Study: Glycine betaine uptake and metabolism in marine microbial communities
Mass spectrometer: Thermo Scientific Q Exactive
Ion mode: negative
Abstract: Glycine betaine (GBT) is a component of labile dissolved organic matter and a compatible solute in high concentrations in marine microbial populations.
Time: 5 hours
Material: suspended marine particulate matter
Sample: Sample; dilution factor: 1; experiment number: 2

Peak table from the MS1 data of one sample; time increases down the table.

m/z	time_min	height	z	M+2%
114.9352	19.34	1.5e5	-	-
108.0192	19.36	7.3e5	-	-
159.0668	19.36	7.2e5	-	-
137.0347	19.36	4.3e5	-	-
202.0731	19.36	3.7e5	-	-
96.0556	19.36	3.1e5	-	-
179.0569	19.36	2.9e5	-	-
123.0190	19.36	2.7e5	-	-
60.9783	19.36	2.2e5	-	-
210.0783	19.36	2.1e5	-	-
165.0775	19.36	2.0e5	-	-
104.0243	19.36	1.9e5	-	-
120.0192	19.36	1.9e5	-	-
115.0139	19.36	1.8e5	-	-
171.1384	19.37	1.6e5	-	-
101.0345	19.39	1.9e5	-	-
61.0093	19.39	1.6e5	-	-
148.9610	19.41	3.9e5	-	-
61.9986	19.42	2.4e5	-	-
249.9704	19.44	1.6e5	-	-
244.9034	19.48	1.4e5	-	-
133.0592	19.50	1.8e5	-	-
183.0671	19.50	1.4e5	-	-
112.9981	19.50	1.3e5	-	-
123.0554	19.52	7.1e5	-	-
124.0507	19.52	7.1e5	-	-
82.0399	19.52	6.9e5	-	-
110.0349	19.52	6.7e5	-	-
95.0240	19.52	6.6e5	-	-
133.0510	19.52	6.3e5	-	-
99.0189	19.52	5.9e5	-	-
125.0346	19.52	5.4e5	-	-
111.0553	19.52	5.3e5	-	-
162.0665	19.52	5.3e5	-	-
97.0396	19.52	5.2e5	-	-
149.0460	19.52	4.8e5	-	-
152.0458	19.52	4.7e5	-	-
137.0347	19.52	4.6e5	-	-
94.0035	19.52	4.4e5	-	-
189.0777	19.52	4.3e5	-	-
111.0189	19.52	4.1e5	-	-
166.0616	19.52	3.8e5	-	-
177.0776	19.52	3.6e5	-	-
187.0620	19.52	3.6e5	-	-
114.0186	19.52	3.5e5	-	-
202.0732	19.52	3.3e5	-	-
172.0623	19.52	3.3e5	-	-
116.0244	19.52	3.3e5	-	-
190.0730	19.52	3.2e5	-	-
113.0346	19.52	3.0e5	-	-
150.0300	19.52	2.8e5	-	-
127.0503	19.52	2.7e5	-	-
201.0778	19.52	2.7e5	-	-
139.0504	19.52	2.6e5	-	-
134.0714	19.52	2.5e5	-	-
178.0617	19.52	2.5e5	-	-
140.0456	19.52	2.5e5	-	-
120.0193	19.52	2.2e5	-	-
161.0825	19.52	2.1e5	-	-
165.0775	19.52	2.0e5	-	-
100.0029	19.52	2.0e5	-	-
193.0727	19.52	2.0e5	-	-
158.0464	19.52	1.9e5	-	-
108.0556	19.52	1.9e5	-	-
72.9920	19.52	1.8e5	-	-
110.0236	19.52	1.7e5	-	-
135.0667	19.52	1.7e5	-	-
147.0304	19.52	1.7e5	-	-
88.0028	19.52	1.4e5	-	-
256.9468	19.52	1.4e5	-	-
119.0604	19.52	1.4e5	-	-
176.0460	19.52	1.3e5	-	-
200.0575	19.52	1.2e5	-	-
204.0889	19.52	1.1e5	-	-
230.1047	19.52	1.0e5	-	-
108.0192	19.53	7.6e5	-	-
120.0557	19.53	7.3e5	-	-
65.9973	19.53	6.1e5	-	-
90.0086	19.53	5.8e5	-	-
93.0083	19.53	5.1e5	-	-
69.0082	19.53	4.3e5	-	-
147.0668	19.53	4.1e5	-	-
67.0290	19.53	3.9e5	-	-
161.0461	19.53	3.6e5	-	-
164.0458	19.53	3.2e5	-	-
117.0192	19.53	2.8e5	-	-
98.0348	19.53	1.7e5	-	-
188.0573	19.53	1.5e5	-	-
108.0386	19.53	1.5e5	-	-
128.0343	19.53	1.1e5	-	-
121.0285	19.56	2.4e5	-	-
227.9940	19.56	2.1e5	-	-
338.8965	19.56	1.1e5	-	-
157.0115	19.58	1.5e5	-	-
304.9207	19.59	1.4e5	-	-
112.9846	19.59	1.1e5	-	-
80.0105	19.59	1.0e5	-	-
61.0168	19.61	7.2e5	-	-
61.0270	19.61	3.3e5	-	-
61.0036	19.61	2.8e5	-	-
